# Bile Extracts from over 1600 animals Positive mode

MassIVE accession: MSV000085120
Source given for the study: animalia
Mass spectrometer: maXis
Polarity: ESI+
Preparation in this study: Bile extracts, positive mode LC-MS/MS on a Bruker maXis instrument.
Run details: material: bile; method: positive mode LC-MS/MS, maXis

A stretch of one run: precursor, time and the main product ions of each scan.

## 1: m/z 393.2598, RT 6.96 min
Mass & intensity \\
393.2613 & 999 \\
391.2818 & 731 \\
359.3122 & 116 \\
390.3388 & 75 \\
184.0778 & 72 \\
293.2048 & 54 \\
360.2487 & 51 \\
150.0277 & 50 \\
331.3301 & 47 \\
358.3110 & 41 \\
161.1440 & 40 \\
332.2864 & 37 \\
360.2991 & 33 \\
359.2541 & 32 \\
147.1222 & 32 \\
333.2420 & 31 \\
279.1750 & 30 \\
358.2257 & 29 \\
119.0500 & 29 \\
255.2034 & 29 \\
295.2309 & 28 \\
173.1392 & 27 \\

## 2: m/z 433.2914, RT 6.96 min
Mass & intensity \\
433.2893 & 999 \\
293.2071 & 42 \\
431.3182 & 42 \\
184.0751 & 30 \\
209.0793 & 21 \\
400.2994 & 20 \\
183.0686 & 19 \\
314.7323 & 18 \\
373.2657 & 18 \\
181.0858 & 18 \\
376.2686 & 15 \\
211.0889 & 15 \\
163.1449 & 14 \\
135.0488 & 14 \\
186.1398 & 14 \\
197.0696 & 14 \\
331.2208 & 14 \\
117.0322 & 14 \\
117.0526 & 14 \\
231.1334 & 13 \\
291.1830 & 13 \\
381.3126 & 13 \\

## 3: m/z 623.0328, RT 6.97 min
Mass & intensity \\
540.0029 & 999 \\
623.0303 & 882 \\
558.0165 & 288 \\
477.9883 & 284 \\
393.9691 & 222 \\
475.9916 & 220 \\
455.9913 & 162 \\
415.9742 & 122 \\
351.9527 & 112 \\
331.9533 & 109 \\
413.9763 & 108 \\
541.0051 & 103 \\
353.9517 & 76 \\
289.9446 & 76 \\
269.9394 & 65 \\
478.9793 & 58 \\
333.9523 & 56 \\
539.9081 & 56 \\
287.9476 & 54 \\
290.9288 & 48 \\
307.2213 & 46 \\
349.9686 & 46 \\

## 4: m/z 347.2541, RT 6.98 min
Mass & intensity \\
347.2543 & 999 \\
345.2455 & 43 \\
331.3011 & 39 \\
245.1195 & 32 \\
203.1921 & 30 \\
259.1126 & 30 \\
257.1396 & 28 \\
111.1194 & 27 \\
177.0433 & 27 \\
318.2076 & 27 \\
304.1888 & 27 \\
107.0731 & 23 \\
107.0886 & 23 \\
258.0752 & 23 \\
314.2462 & 22 \\
315.2597 & 22 \\

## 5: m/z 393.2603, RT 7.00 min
Mass & intensity \\
393.2573 & 999 \\
391.2799 & 722 \\
359.3074 & 167 \\
184.0757 & 114 \\
293.2068 & 84 \\
294.2108 & 82 \\
358.3109 & 77 \\
331.3173 & 69 \\
167.0648 & 57 \\
360.3013 & 55 \\
360.2250 & 50 \\
98.9783 & 48 \\
264.2709 & 47 \\
157.0919 & 44 \\
236.2299 & 41 \\
390.3320 & 37 \\
175.1518 & 33 \\
250.1702 & 33 \\
265.1895 & 33 \\
264.2377 & 32 \\
293.1774 & 32 \\
203.0313 & 27 \\

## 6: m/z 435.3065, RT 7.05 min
Mass & intensity \\
435.3069 & 999 \\
433.2932 & 446 \\
137.1313 & 286 \\
293.2055 & 138 \\
213.1619 & 107 \\
109.1053 & 79 \\
171.1195 & 67 \\
169.0478 & 55 \\
393.3457 & 55 \\
201.1667 & 52 \\
184.0676 & 52 \\
95.0884 & 47 \\
259.1682 & 47 \\
105.0728 & 47 \\
147.1169 & 47 \\
173.1343 & 43 \\
189.1650 & 43 \\
181.0519 & 42 \\
215.1847 & 41 \\
153.0927 & 41 \\
191.1779 & 40 \\
187.1413 & 38 \\

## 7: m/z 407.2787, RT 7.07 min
Mass & intensity \\
407.2767 & 999 \\
184.0743 & 307 \\
405.2976 & 226 \\
405.2639 & 171 \\
183.0610 & 166 \\
348.2632 & 101 \\
264.2642 & 86 \\
290.2099 & 74 \\
148.1261 & 68 \\
135.1105 & 68 \\
295.1869 & 68 \\
265.1859 & 67 \\
405.3633 & 66 \\
125.0052 & 57 \\
223.1220 & 56 \\
251.1202 & 54 \\
306.1918 & 50 \\
347.2462 & 48 \\
137.1035 & 46 \\
195.0846 & 46 \\
267.1614 & 46 \\
374.3424 & 46 \\

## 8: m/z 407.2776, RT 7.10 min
Mass & intensity \\
407.2761 & 999 \\
184.0740 & 178 \\
405.2828 & 130 \\
264.2661 & 121 \\
405.3328 & 99 \\
348.2639 & 74 \\
265.2728 & 63 \\
181.0879 & 59 \\
319.2943 & 59 \\
391.3330 & 48 \\
149.1306 & 42 \\
335.2592 & 40 \\
181.0583 & 39 \\
397.8554 & 39 \\
111.1125 & 38 \\
405.2154 & 36 \\
107.0750 & 36 \\
293.2048 & 35 \\
105.0641 & 34 \\
305.2304 & 34 \\
223.2114 & 33 \\
330.2911 & 32 \\

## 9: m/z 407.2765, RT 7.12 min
Mass & intensity \\
407.2750 & 999 \\
405.3023 & 69 \\
293.2100 & 63 \\
184.0709 & 60 \\
105.0719 & 25 \\
264.2383 & 21 \\
181.0907 & 20 \\
405.2387 & 19 \\
317.2029 & 18 \\
348.2574 & 17 \\
115.0753 & 17 \\
305.2075 & 15 \\
345.2698 & 15 \\
264.2636 & 15 \\
183.0478 & 15 \\
389.2770 & 14 \\
294.2220 & 14 \\
110.1053 & 14 \\
193.1779 & 14 \\
243.1956 & 14 \\
405.1785 & 13 \\
331.3176 & 13 \\

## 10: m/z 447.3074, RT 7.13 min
Mass & intensity \\
447.3040 & 999 \\
293.2075 & 45 \\
445.2860 & 24 \\
184.0733 & 22 \\
445.4238 & 20 \\
195.1020 & 17 \\
430.3196 & 13 \\
445.3262 & 13 \\
159.1166 & 12 \\
229.1548 & 12 \\
445.2554 & 12 \\
363.2303 & 10 \\
237.1110 & 9 \\
177.0872 & 9 \\
218.1552 & 9 \\
125.0943 & 9 \\
261.2588 & 8 \\
294.2170 & 8 \\
179.0313 & 8 \\
173.1318 & 8 \\
215.1171 & 8 \\
166.9964 & 8 \\

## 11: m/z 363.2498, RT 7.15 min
Mass & intensity \\
363.2477 & 999 \\
361.3644 & 293 \\
360.3605 & 283 \\
344.3313 & 73 \\
178.0986 & 56 \\
148.1066 & 48 \\
361.2682 & 46 \\
159.1066 & 44 \\
361.3114 & 43 \\
173.0826 & 42 \\
326.2827 & 42 \\
121.0935 & 41 \\
267.2441 & 41 \\

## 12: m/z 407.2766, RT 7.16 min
Mass & intensity \\
407.2756 & 999 \\
405.2978 & 425 \\
293.2098 & 132 \\
184.0729 & 89 \\
317.1964 & 31 \\
264.2648 & 26 \\
183.0608 & 24 \\
109.1073 & 19 \\
155.0368 & 18 \\
265.1751 & 18 \\
191.1904 & 17 \\
181.0786 & 17 \\
195.1006 & 17 \\
261.2180 & 16 \\
209.1145 & 15 \\
115.0491 & 15 \\
251.1517 & 14 \\
285.1738 & 14 \\
349.2714 & 14 \\
175.1441 & 14 \\
348.2549 & 13 \\
319.2238 & 13 \\

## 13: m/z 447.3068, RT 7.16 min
Mass & intensity \\
447.3054 & 999 \\
293.2087 & 76 \\
445.3163 & 17 \\
149.1403 & 15 \\
195.0694 & 13 \\
379.2507 & 13 \\
444.4180 & 13 \\
184.0726 & 13 \\
445.2771 & 12 \\
137.1356 & 12 \\
445.4138 & 12 \\
249.1712 & 11 \\
294.2195 & 11 \\
225.1133 & 10 \\
289.1854 & 10 \\
425.0293 & 10 \\
295.1802 & 9 \\
169.0594 & 9 \\
146.0640 & 8 \\
374.2322 & 8 \\
133.1007 & 8 \\
114.0583 & 8 \\

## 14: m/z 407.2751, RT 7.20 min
Mass & intensity \\
407.2741 & 999 \\
405.2953 & 708 \\
293.2071 & 279 \\
184.0743 & 112 \\
405.2228 & 76 \\
294.2137 & 48 \\
264.2722 & 40 \\
133.0712 & 39 \\
346.2716 & 34 \\
185.0831 & 33 \\
223.1333 & 33 \\
317.2505 & 33 \\
189.1727 & 31 \\
137.0456 & 30 \\
348.2629 & 27 \\
110.0681 & 27 \\
225.0780 & 25 \\
327.1525 & 25 \\
347.2769 & 24 \\
175.1128 & 24 \\
95.0926 & 23 \\
125.0016 & 23 \\

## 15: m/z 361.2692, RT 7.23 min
Mass & intensity \\
361.2668 & 999 \\
184.0713 & 40 \\
359.3144 & 36 \\
159.1177 & 33 \\
318.2542 & 30 \\
164.0696 & 27 \\
98.9862 & 26 \\
359.2701 & 26 \\
119.0816 & 25 \\
165.1264 & 25 \\
124.9946 & 23 \\
332.2066 & 23 \\
103.0686 & 22 \\

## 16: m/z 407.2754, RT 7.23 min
Mass & intensity \\
407.2744 & 999 \\
405.2961 & 926 \\
184.0751 & 377 \\
264.2561 & 154 \\
293.2088 & 139 \\
294.2119 & 96 \\
161.1319 & 59 \\
346.2753 & 58 \\
293.1799 & 51 \\
131.0879 & 47 \\
211.1459 & 43 \\
156.0587 & 41 \\
113.9901 & 40 \\
104.1158 & 39 \\
305.1929 & 37 \\
119.0888 & 36 \\
171.0058 & 36 \\
209.1077 & 36 \\
325.1837 & 35 \\
154.0364 & 34 \\
111.0823 & 33 \\

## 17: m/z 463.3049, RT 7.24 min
Mass & intensity \\
463.3049 & 999 \\
461.3278 & 173 \\
211.0913 & 62 \\
460.4213 & 43 \\
299.0626 & 37 \\
279.1971 & 35 \\
223.0684 & 33 \\
225.0740 & 33 \\
265.1793 & 33 \\
105.0713 & 33 \\
419.2820 & 30 \\
209.0698 & 30 \\
193.0783 & 29 \\
225.0420 & 29 \\
223.0994 & 28 \\
197.0764 & 27 \\
229.1999 & 27 \\
204.1636 & 27 \\
279.1616 & 27 \\
133.1011 & 26 \\
333.2796 & 26 \\
155.0284 & 25 \\

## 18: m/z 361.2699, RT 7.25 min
Mass & intensity \\
361.2664 & 999 \\
359.2570 & 30 \\
184.0702 & 25 \\
162.9923 & 23 \\
111.0016 & 22 \\
119.0850 & 21 \\
123.0826 & 20 \\
304.2184 & 19 \\
333.2146 & 19 \\

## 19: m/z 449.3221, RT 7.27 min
Mass & intensity \\
447.3007 & 999 \\
447.2346 & 263 \\
181.0484 & 163 \\
293.1908 & 135 \\
446.3670 & 129 \\
183.0638 & 123 \\
446.3253 & 119 \\
293.2184 & 102 \\
195.0984 & 95 \\
184.0627 & 94 \\
119.0850 & 93 \\
369.1780 & 86 \\
373.2780 & 85 \\
377.3771 & 82 \\
182.0443 & 81 \\
294.1964 & 80 \\
185.1376 & 79 \\
192.0459 & 75 \\
307.1819 & 72 \\
446.4104 & 72 \\
164.0461 & 70 \\
380.2516 & 69 \\

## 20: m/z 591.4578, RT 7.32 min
Mass & intensity \\
307.2235 & 999 \\
184.0732 & 860 \\
308.2270 & 218 \\
104.1090 & 195 \\
258.1205 & 49 \\
337.2483 & 40 \\
185.0757 & 38 \\
309.2390 & 29 \\
574.4153 & 28 \\
125.0094 & 28 \\
337.2812 & 27 \\
589.3782 & 25 \\
387.2657 & 24 \\
309.1924 & 22 \\
124.9969 & 22 \\

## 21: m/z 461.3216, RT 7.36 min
Mass & intensity \\
461.3195 & 999 \\
195.0622 & 72 \\
293.2095 & 68 \\
211.0958 & 32 \\
294.2155 & 28 \\
206.1118 & 23 \\
341.3116 & 19 \\
459.2970 & 18 \\
109.1026 & 17 \\
184.0684 & 17 \\
459.4345 & 15 \\
404.2771 & 14 \\
204.1000 & 13 \\
403.2890 & 13 \\
157.0865 & 13 \\
399.3095 & 13 \\
193.0415 & 12 \\
209.0820 & 12 \\
458.4441 & 12 \\
295.1263 & 11 \\
225.0396 & 11 \\
191.1019 & 11 \\

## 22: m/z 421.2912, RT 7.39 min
Mass & intensity \\
421.2946 & 999 \\
419.3140 & 751 \\
293.2080 & 164 \\
107.0804 & 29 \\
185.0773 & 29 \\
377.3132 & 28 \\
387.2742 & 27 \\
403.2817 & 26 \\
153.0580 & 26 \\
121.1040 & 25 \\
294.2088 & 25 \\
321.1285 & 25 \\
419.1982 & 24 \\
363.3319 & 24 \\
387.3453 & 24 \\
159.1172 & 23 \\
224.1394 & 23 \\
345.2394 & 23 \\
319.2282 & 23 \\
251.1637 & 22 \\
349.2332 & 22 \\
392.3137 & 21 \\

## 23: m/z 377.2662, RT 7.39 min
Mass & intensity \\
377.2619 & 999 \\
375.3744 & 199 \\
374.3718 & 93 \\
375.2796 & 85 \\
375.2478 & 70 \\
358.3431 & 65 \\
121.1041 & 47 \\
95.0907 & 46 \\
149.1034 & 46 \\
332.2839 & 42 \\
361.3093 & 38 \\
145.1065 & 35 \\
359.2834 & 33 \\
123.1151 & 32 \\
127.1116 & 30 \\
224.1491 & 30 \\
135.1107 & 29 \\
330.2678 & 27 \\
323.2310 & 25 \\

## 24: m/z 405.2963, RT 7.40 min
Mass & intensity \\
403.3139 & 999 \\
184.0754 & 930 \\
264.2683 & 586 \\
143.0145 & 159 \\
162.0976 & 147 \\
402.4095 & 140 \\
137.0982 & 132 \\
201.1660 & 132 \\
145.1068 & 128 \\
293.2187 & 126 \\
147.1188 & 119 \\
349.2261 & 114 \\
279.1929 & 113 \\
403.3856 & 113 \\
217.2015 & 110 \\
222.1876 & 107 \\
107.0862 & 105 \\
372.3203 & 104 \\
159.1221 & 102 \\
195.1286 & 102 \\
348.2898 & 101 \\

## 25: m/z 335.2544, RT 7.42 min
Mass & intensity \\
335.2513 & 999 \\
333.3361 & 129 \\
276.2362 & 127 \\
147.1195 & 96 \\
122.0723 & 79 \\
119.0887 & 68 \\
211.0960 & 61 \\
261.2121 & 57 \\
332.3221 & 57 \\
133.1101 & 52 \\
277.1436 & 50 \\
333.2270 & 47 \\

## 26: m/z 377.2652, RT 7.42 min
Mass & intensity \\
377.2652 & 999 \\
374.3849 & 280 \\
375.2783 & 227 \\
375.3894 & 209 \\
375.3617 & 184 \\
109.1007 & 139 \\
375.2267 & 75 \\
358.2915 & 70 \\
151.1331 & 67 \\
133.1081 & 64 \\
321.2469 & 61 \\
360.9633 & 61 \\
358.3329 & 60 \\
199.1272 & 59 \\
184.0602 & 55 \\
140.1042 & 53 \\
145.0979 & 53 \\
95.0841 & 52 \\

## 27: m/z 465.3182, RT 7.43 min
Mass & intensity \\
463.3389 & 999 \\
463.3087 & 616 \\
197.0798 & 573 \\
462.3218 & 191 \\
293.2102 & 162 \\
209.1199 & 112 \\
195.0588 & 107 \\
181.0530 & 85 \\
211.0947 & 83 \\
187.1462 & 77 \\
223.1064 & 75 \\
197.0436 & 73 \\
462.3666 & 62 \\
184.0645 & 57 \\
193.1601 & 55 \\
199.0536 & 55 \\
203.1273 & 55 \\
165.0885 & 54 \\
167.0594 & 54 \\
126.0197 & 53 \\
339.2602 & 52 \\
298.2365 & 51 \\

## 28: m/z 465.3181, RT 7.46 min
Mass & intensity \\
465.3220 & 999 \\
463.3360 & 846 \\
462.3214 & 205 \\
165.0948 & 128 \\
197.0819 & 114 \\
293.2107 & 111 \\
183.0590 & 83 \\
211.0928 & 61 \\
205.1185 & 48 \\
199.0583 & 46 \\
149.1028 & 44 \\
163.1138 & 42 \\
182.0827 & 39 \\
225.0431 & 37 \\
215.1870 & 37 \\
293.1301 & 37 \\
406.2915 & 37 \\
323.2127 & 36 \\
209.1098 & 35 \\
147.1180 & 33 \\
181.0943 & 33 \\
198.0837 & 33 \\

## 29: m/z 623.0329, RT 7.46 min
Mass & intensity \\
540.0062 & 999 \\
623.0308 & 876 \\
477.9884 & 438 \\
558.0183 & 333 \\
475.9929 & 235 \\
393.9701 & 206 \\
455.9831 & 167 \\
351.9584 & 145 \\
415.9714 & 138 \\
331.9555 & 123 \\
413.9736 & 114 \\
621.4066 & 94 \\
457.9786 & 88 \\
541.0000 & 81 \\
184.0748 & 74 \\
291.9369 & 57 \\
478.9874 & 53 \\
289.9454 & 51 \\
335.2551 & 51 \\
559.0210 & 51 \\
621.3636 & 51 \\
247.9302 & 48 \\

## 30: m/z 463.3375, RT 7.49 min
Mass & intensity \\
463.3374 & 999 \\
461.3242 & 806 \\
293.2116 & 181 \\
217.1963 & 121 \\
195.0954 & 99 \\
195.0576 & 88 \\
205.1976 & 86 \\
191.1812 & 83 \\
181.0522 & 82 \\
461.2204 & 80 \\
197.0859 & 61 \\
460.4044 & 55 \\
183.0582 & 55 \\
193.0477 & 55 \\
208.0361 & 55 \\
233.1539 & 54 \\
225.0467 & 52 \\
109.1057 & 51 \\
355.3090 & 51 \\
242.9892 & 48 \\
299.0582 & 45 \\
321.2002 & 44 \\

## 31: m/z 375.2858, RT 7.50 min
Mass & intensity \\
375.2826 & 999 \\
95.0909 & 23 \\
373.2806 & 22 \\
137.0926 & 19 \\
283.2086 & 18 \\
105.0744 & 17 \\
357.3031 & 16 \\
95.0588 & 16 \\
99.0724 & 15 \\
360.2930 & 15 \\

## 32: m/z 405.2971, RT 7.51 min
Mass & intensity \\
405.2961 & 999 \\
184.0727 & 299 \\
264.2653 & 77 \\
348.2655 & 45 \\
150.0884 & 44 \\
279.1670 & 37 \\
403.3507 & 37 \\
403.2865 & 36 \\
161.1371 & 34 \\
134.1107 & 33 \\
262.2595 & 32 \\
315.2706 & 31 \\
307.1842 & 28 \\
265.1588 & 28 \\
335.2444 & 27 \\
121.1108 & 26 \\
348.2159 & 26 \\
321.1155 & 26 \\
347.3067 & 25 \\
219.0035 & 25 \\

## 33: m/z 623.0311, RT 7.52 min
Mass & intensity \\
540.0074 & 999 \\
623.0338 & 945 \\
477.9897 & 397 \\
558.0176 & 341 \\
393.9717 & 337 \\
475.9912 & 236 \\
455.9891 & 225 \\
413.9767 & 205 \\
415.9727 & 188 \\
331.9501 & 153 \\
541.0122 & 137 \\
351.9590 & 123 \\
457.9822 & 108 \\
184.0726 & 84 \\
411.9806 & 66 \\
290.9230 & 61 \\
291.9400 & 61 \\
204.9747 & 60 \\
416.9566 & 57 \\
289.9428 & 56 \\
559.0303 & 56 \\
621.4245 & 52 \\

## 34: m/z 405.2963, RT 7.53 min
Mass & intensity \\
405.2961 & 999 \\
184.0748 & 488 \\
95.0893 & 179 \\
264.2665 & 163 \\
402.4022 & 147 \\
348.2454 & 119 \\
403.2867 & 117 \\
279.1893 & 115 \\
348.2712 & 95 \\
184.0445 & 88 \\
403.4041 & 76 \\
105.1182 & 67 \\
220.2159 & 61 \\
266.1909 & 58 \\
372.3246 & 58 \\
403.3630 & 55 \\
185.1324 & 55 \\
335.2407 & 55 \\
107.0530 & 54 \\
273.0160 & 54 \\
160.1235 & 51 \\
295.9824 & 51 \\

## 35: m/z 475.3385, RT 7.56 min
Mass & intensity \\
475.3378 & 999 \\
209.0795 & 187 \\
293.2027 & 78 \\
225.1110 & 60 \\
473.3004 & 41 \\
294.2108 & 27 \\
251.1178 & 24 \\
472.3184 & 22 \\
307.1106 & 19 \\
184.0815 & 18 \\
211.0945 & 18 \\
109.1066 & 17 \\
205.1222 & 16 \\
98.0547 & 15 \\
359.2477 & 14 \\
195.0723 & 13 \\
210.0795 & 13 \\
95.0890 & 13 \\
149.1329 & 12 \\
357.2287 & 11 \\
456.3631 & 11 \\
289.1823 & 11 \\

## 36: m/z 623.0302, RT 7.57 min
Mass & intensity \\
623.0309 & 999 \\
540.0035 & 988 \\
477.9891 & 444 \\
558.0169 & 323 \\
475.9937 & 265 \\
455.9838 & 226 \\
393.9709 & 221 \\
415.9694 & 177 \\
413.9748 & 141 \\
541.0052 & 139 \\
331.9548 & 139 \\
351.9593 & 124 \\
621.4153 & 73 \\
559.0139 & 66 \\
321.2348 & 65 \\
322.2393 & 65 \\
287.9514 & 62 \\
290.9244 & 58 \\
353.9552 & 56 \\
391.9725 & 53 \\
184.0698 & 52 \\
269.9348 & 50 \\

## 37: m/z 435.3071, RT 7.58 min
Mass & intensity \\
435.3091 & 999 \\
433.3266 & 387 \\
293.2118 & 245 \\
376.3000 & 91 \\
167.0711 & 67 \\
169.0453 & 47 \\
377.3093 & 29 \\
135.1201 & 28 \\
377.2865 & 27 \\
183.0632 & 27 \\
375.3051 & 26 \\
294.2016 & 21 \\
306.2189 & 20 \\
199.1492 & 19 \\
333.2415 & 19 \\
211.0954 & 18 \\
363.2600 & 18 \\
319.2292 & 16 \\
193.0166 & 16 \\
433.2235 & 16 \\
416.3191 & 15 \\
240.0876 & 15 \\

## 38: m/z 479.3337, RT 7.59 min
Mass & intensity \\
479.3342 & 999 \\
477.3268 & 548 \\
225.1117 & 257 \\
476.3505 & 231 \\
211.0953 & 222 \\
209.0749 & 115 \\
476.2985 & 76 \\
212.0949 & 76 \\
195.0598 & 66 \\
160.1178 & 58 \\
133.1004 & 51 \\
420.3443 & 50 \\
201.0528 & 48 \\
293.1732 & 48 \\
135.1217 & 46 \\
161.0972 & 45 \\
257.8491 & 45 \\
309.1888 & 45 \\
218.2040 & 44 \\
261.1369 & 44 \\
295.2167 & 44 \\
404.3369 & 44 \\

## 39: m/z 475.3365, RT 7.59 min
Mass & intensity \\
475.3342 & 999 \\
293.2026 & 72 \\
209.0716 & 56 \\
473.3189 & 48 \\
225.1138 & 42 \\
211.0948 & 36 \\
473.2834 & 33 \\
293.1642 & 32 \\
417.3626 & 32 \\
349.2380 & 27 \\
472.2949 & 27 \\
473.4284 & 27 \\
126.0651 & 26 \\
207.1115 & 26 \\
184.0565 & 25 \\
129.0573 & 25 \\
472.4447 & 25 \\
223.1230 & 24 \\
274.2566 & 24 \\
243.1519 & 23 \\
134.0960 & 22 \\
135.1119 & 22 \\

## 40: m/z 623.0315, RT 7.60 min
Mass & intensity \\
540.0060 & 999 \\
623.0247 & 919 \\
558.0190 & 386 \\
477.9846 & 337 \\
475.9928 & 239 \\
393.9660 & 219 \\
413.9751 & 191 \\
455.9857 & 170 \\
415.9729 & 143 \\
541.0071 & 137 \\
331.9533 & 112 \\
351.9637 & 85 \\
289.9401 & 74 \\
478.9814 & 67 \\
353.9517 & 58 \\
621.4370 & 56 \\
269.9351 & 51 \\
291.9392 & 47 \\
352.9440 & 46 \\
125.9928 & 46 \\
290.9211 & 46 \\
287.9463 & 44 \\

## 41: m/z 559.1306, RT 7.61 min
Mass & intensity \\
559.1296 & 999 \\
301.0531 & 39 \\
287.0079 & 30 \\
357.0558 & 29 \\
184.0729 & 29 \\
557.3787 & 27 \\
303.0140 & 25 \\
307.1852 & 23 \\
264.1888 & 23 \\
359.0589 & 23 \\
227.0413 & 22 \\
223.0651 & 20 \\
225.0423 & 19 \\
557.4910 & 19 \\
543.3613 & 19 \\
285.0069 & 18 \\
299.0675 & 18 \\
138.0237 & 18 \\
300.0674 & 18 \\
154.1340 & 17 \\
355.0642 & 16 \\
289.1789 & 16 \\

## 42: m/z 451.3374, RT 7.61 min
Mass & intensity \\
451.3381 & 999 \\
449.3446 & 217 \\
225.1123 & 182 \\
211.0970 & 85 \\
295.2287 & 74 \\
121.0981 & 65 \\
119.0827 & 62 \\
179.0975 & 60 \\
307.1906 & 57 \\
211.0747 & 53 \\
212.1031 & 47 \\
239.1249 & 47 \\
287.2412 & 45 \\
294.2054 & 44 \\
281.1915 & 43 \\
297.2285 & 42 \\
155.1339 & 41 \\
205.1323 & 41 \\
267.1583 & 40 \\
390.3196 & 39 \\
390.2905 & 38 \\
107.0495 & 38 \\

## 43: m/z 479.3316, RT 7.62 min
Mass & intensity \\
479.3315 & 999 \\
477.3334 & 427 \\
211.0954 & 334 \\
476.3455 & 271 \\
223.1385 & 127 \\
477.4019 & 78 \\
225.1017 & 67 \\
337.2381 & 58 \\
417.2917 & 55 \\
133.1001 & 52 \\
195.0618 & 51 \\
382.2423 & 47 \\
434.2378 & 42 \\
476.2650 & 40 \\
95.0885 & 39 \\
211.0417 & 38 \\
207.0937 & 37 \\
303.2463 & 35 \\
197.0780 & 34 \\
173.1411 & 34 \\
196.0786 & 34 \\
477.2054 & 33 \\

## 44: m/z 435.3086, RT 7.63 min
Mass & intensity \\
433.3255 & 999 \\
435.3073 & 768 \\
293.2037 & 74 \\
433.2422 & 69 \\
376.2951 & 63 \\
377.3057 & 38 \\
375.2891 & 33 \\
316.2719 & 27 \\
361.2768 & 26 \\

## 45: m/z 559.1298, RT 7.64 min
Mass & intensity \\
559.1271 & 999 \\
289.1821 & 271 \\
293.2108 & 92 \\
307.1424 & 87 \\
557.4021 & 79 \\
307.1903 & 77 \\
291.2034 & 73 \\
301.0658 & 67 \\
308.1989 & 66 \\
224.0604 & 62 \\
153.0988 & 60 \\
145.1040 & 57 \\
142.1313 & 55 \\
185.0784 & 53 \\
225.0397 & 53 \\
115.0788 & 53 \\
190.1242 & 53 \\
491.3530 & 53 \\
205.0892 & 51 \\
288.1467 & 51 \\
275.2027 & 51 \\
293.1394 & 50 \\

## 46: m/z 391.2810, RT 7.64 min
Mass & intensity \\
391.2794 & 999 \\
389.3051 & 121 \\
389.3952 & 106 \\
388.3941 & 71 \\
389.2714 & 60 \\
184.0663 & 38 \\
236.2396 & 38 \\
372.2872 & 30 \\
145.1042 & 30 \\
163.1464 & 29 \\
374.2646 & 27 \\
373.3197 & 26 \\
177.1217 & 25 \\
123.0815 & 24 \\
109.1031 & 23 \\

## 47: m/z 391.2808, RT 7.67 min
Mass & intensity \\
391.2791 & 999 \\
389.3987 & 156 \\
389.3037 & 137 \\
184.0734 & 124 \\
388.3849 & 50 \\
389.2552 & 50 \\
95.0690 & 49 \\
173.1309 & 43 \\
301.0605 & 37 \\
121.1086 & 35 \\
301.2352 & 34 \\
187.1465 & 33 \\

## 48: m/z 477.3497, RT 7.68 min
Mass & intensity \\
477.3560 & 999 \\
475.3413 & 691 \\
475.2787 & 158 \\
474.4132 & 145 \\
181.0507 & 143 \\
209.0822 & 112 \\
293.1992 & 102 \\
307.0941 & 82 \\
184.0717 & 80 \\
337.2549 & 69 \\
397.3148 & 69 \\
475.4337 & 66 \\
474.3523 & 64 \\
349.2016 & 63 \\
175.1503 & 61 \\
125.0408 & 59 \\
211.0972 & 58 \\
265.1338 & 57 \\
107.0871 & 56 \\
406.3409 & 56 \\
243.0990 & 52 \\
193.0862 & 51 \\

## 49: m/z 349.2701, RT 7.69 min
Mass & intensity \\
349.2688 & 999 \\
184.0716 & 155 \\
347.2758 & 148 \\
289.2401 & 86 \\
150.0850 & 83 \\
290.2609 & 81 \\
165.1808 & 80 \\
109.0990 & 68 \\
135.1169 & 66 \\
137.0842 & 58 \\
291.2744 & 57 \\
163.0779 & 53 \\
159.1251 & 53 \\
204.1645 & 53 \\

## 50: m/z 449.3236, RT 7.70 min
Mass & intensity \\
449.3210 & 999 \\
293.2080 & 173 \\
183.0642 & 75 \\
225.1194 & 65 \\
447.3122 & 62 \\
294.2059 & 35 \\
223.1318 & 30 \\
197.0780 & 23 \\
389.2772 & 20 \\
195.1059 & 18 \\
225.0595 & 17 \\
211.0852 & 16 \\
390.3161 & 15 \\
389.3109 & 15 \\
277.2235 & 14 \\
184.0579 & 14 \\
253.1224 & 13 \\
161.1334 & 13 \\
386.3760 & 12 \\
401.2936 & 12 \\
265.1820 & 11 \\
293.1154 & 11 \\

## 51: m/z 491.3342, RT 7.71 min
Mass & intensity \\
491.3336 & 999 \\
489.3548 & 340 \\
223.0944 & 277 \\
293.2102 & 112 \\
489.2904 & 98 \\
224.0968 & 64 \\
239.1266 & 45 \\
265.1431 & 41 \\
294.2115 & 38 \\
209.0734 & 32 \\
219.1221 & 32 \\
421.3130 & 30 \\
184.0697 & 27 \\
210.0908 & 27 \\
207.0659 & 26 \\
432.3257 & 25 \\
279.1529 & 23 \\
140.0660 & 21 \\
109.0499 & 21 \\
488.3185 & 21 \\
434.3354 & 21 \\
361.2721 & 20 \\

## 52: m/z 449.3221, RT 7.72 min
Mass & intensity \\
449.3216 & 999 \\
293.2122 & 108 \\
183.0646 & 81 \\
447.3231 & 27 \\
294.2130 & 25 \\
294.1591 & 12 \\
390.3037 & 9 \\
209.1132 & 8 \\
197.0758 & 8 \\
225.0976 & 8 \\
291.1847 & 7 \\
305.2114 & 6 \\
446.3977 & 6 \\
239.1249 & 6 \\
265.1734 & 6 \\
361.2735 & 6 \\
195.1022 & 6 \\
295.1889 & 5 \\
446.3632 & 5 \\
189.0085 & 5 \\
169.0426 & 5 \\

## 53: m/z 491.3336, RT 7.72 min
Mass & intensity \\
491.3339 & 999 \\
489.3517 & 919 \\
223.0945 & 532 \\
293.2111 & 93 \\
209.0730 & 54 \\
293.1448 & 41 \\
294.2040 & 32 \\
219.1225 & 31 \\
239.1225 & 31 \\
224.0991 & 28 \\
488.4337 & 28 \\
418.2998 & 27 \\
184.0609 & 26 \\
197.0786 & 25 \\
197.0972 & 25 \\
211.0840 & 25 \\
220.1397 & 24 \\
219.1060 & 23 \\
249.1860 & 23 \\
251.1647 & 23 \\
237.1096 & 22 \\
249.1244 & 22 \\

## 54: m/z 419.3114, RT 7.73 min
Mass & intensity \\
419.3111 & 999 \\
417.3280 & 106 \\
417.2841 & 59 \\
221.0533 & 54 \\
167.0681 & 49 \\
417.3701 & 45 \\
184.0787 & 39 \\
386.2886 & 37 \\
157.1198 & 36 \\
95.0769 & 33 \\
387.3197 & 32 \\
223.1270 & 29 \\
376.2965 & 29 \\
348.2780 & 28 \\
400.3275 & 26 \\
417.4338 & 25 \\
153.1024 & 23 \\

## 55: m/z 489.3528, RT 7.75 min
Mass & intensity \\
489.3533 & 999 \\
293.2070 & 82 \\
177.0512 & 33 \\
487.3488 & 28 \\
223.0888 & 22 \\
209.0712 & 15 \\
239.1194 & 14 \\
487.2633 & 14 \\
95.0875 & 13 \\
294.2088 & 13 \\
184.0724 & 13 \\
433.2881 & 13 \\
191.2032 & 12 \\
289.1843 & 12 \\
216.9218 & 12 \\
247.1784 & 12 \\
473.2861 & 11 \\
335.1538 & 11 \\
237.1056 & 11 \\
452.3179 & 11 \\
149.1334 & 10 \\
255.0244 & 10 \\

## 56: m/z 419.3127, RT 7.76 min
Mass & intensity \\
419.3117 & 999 \\
402.3423 & 90 \\
321.1428 & 88 \\
221.0614 & 87 \\
417.3465 & 75 \\
293.2230 & 73 \\
146.9810 & 66 \\
237.1392 & 65 \\
184.0697 & 62 \\
350.2670 & 61 \\
416.4405 & 61 \\
168.0778 & 59 \\
169.0520 & 55 \\
349.2816 & 52 \\
183.1199 & 52 \\
417.2782 & 49 \\
95.0918 & 48 \\
183.0292 & 45 \\
195.1190 & 44 \\
207.1187 & 44 \\
209.1365 & 41 \\
133.0636 & 41 \\

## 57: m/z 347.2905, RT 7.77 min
Mass & intensity \\
347.2894 & 999 \\
290.2487 & 67 \\
109.1003 & 61 \\
124.9998 & 61 \\
326.8361 & 59 \\
147.1161 & 54 \\
133.1053 & 48 \\

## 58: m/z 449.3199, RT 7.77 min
Mass & intensity \\
449.3220 & 999 \\
447.3417 & 313 \\
293.2037 & 114 \\
181.0845 & 77 \\
183.0663 & 50 \\
294.2141 & 45 \\
389.3112 & 25 \\
237.1393 & 18 \\
390.2792 & 16 \\
305.2143 & 16 \\
183.0436 & 15 \\
347.2593 & 15 \\
335.2361 & 14 \\
446.3387 & 14 \\
446.4113 & 13 \\
225.1075 & 12 \\
195.0945 & 12 \\
425.2261 & 12 \\
392.3204 & 12 \\
121.0993 & 11 \\
108.0904 & 11 \\
306.2134 & 11 \\

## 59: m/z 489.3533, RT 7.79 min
Mass & intensity \\
489.3541 & 999 \\
177.0548 & 680 \\
145.0280 & 258 \\
293.1660 & 65 \\
487.3752 & 52 \\
223.0984 & 51 \\
293.2143 & 43 \\
195.0682 & 41 \\
487.3119 & 40 \\
117.0372 & 40 \\
403.2794 & 37 \\
219.1345 & 34 \\
109.1012 & 33 \\
487.4747 & 29 \\
117.0251 & 28 \\
347.2699 & 27 \\
265.1790 & 26 \\
171.1419 & 25 \\
237.1111 & 24 \\
486.4262 & 24 \\
135.0739 & 24 \\
178.0547 & 23 \\

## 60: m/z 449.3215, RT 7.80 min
Mass & intensity \\
449.3191 & 999 \\
447.3455 & 398 \\
293.2058 & 138 \\
181.0844 & 42 \\
291.1880 & 42 \\
183.0607 & 39 \\
391.2898 & 29 \\
305.2094 & 28 \\
294.2086 & 25 \\
167.0685 & 18 \\
293.1389 & 18 \\
321.2537 & 17 \\
169.0478 & 16 \\
239.1237 & 16 \\
335.2104 & 16 \\
265.1572 & 16 \\
377.2539 & 15 \\
447.2251 & 15 \\
184.0656 & 14 \\
321.2289 & 14 \\
307.2252 & 14 \\
418.2964 & 14 \\

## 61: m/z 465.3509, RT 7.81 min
Mass & intensity \\
465.3507 & 999 \\
463.3348 & 271 \\
211.0978 & 155 \\
225.1132 & 85 \\
146.1103 & 69 \\
133.1037 & 63 \\
339.1723 & 60 \\
293.1839 & 56 \\
137.1316 & 55 \\
462.3170 & 50 \\
177.0571 & 47 \\
295.2374 & 45 \\
151.1132 & 44 \\
209.1140 & 44 \\
221.1920 & 44 \\
223.0925 & 43 \\
253.1466 & 42 \\
207.1089 & 40 \\
226.1100 & 40 \\
225.2191 & 39 \\
219.1690 & 38 \\
270.9609 & 38 \\

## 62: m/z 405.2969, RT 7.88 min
Mass & intensity \\
405.2965 & 999 \\
184.0761 & 161 \\
403.4110 & 73 \\
264.2684 & 61 \\
402.3936 & 56 \\
403.3080 & 45 \\
372.2652 & 23 \\
135.1171 & 22 \\
265.2590 & 21 \\
159.1184 & 21 \\
147.1192 & 18 \\
301.0691 & 17 \\
184.0388 & 17 \\
133.0742 & 17 \\
265.1309 & 16 \\

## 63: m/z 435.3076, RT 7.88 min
Mass & intensity \\
435.3094 & 999 \\
433.3261 & 578 \\
195.0994 & 105 \\
402.3505 & 68 \\
111.0795 & 50 \\
181.0887 & 50 \\
400.3623 & 41 \\
401.3634 & 40 \\
195.0576 & 36 \\
139.1143 & 35 \\
221.1131 & 34 \\
155.0749 & 33 \\
184.0796 & 31 \\
155.0379 & 29 \\
199.9986 & 28 \\
236.0484 & 27 \\
399.2402 & 27 \\
135.1262 & 27 \\
184.8860 & 27 \\
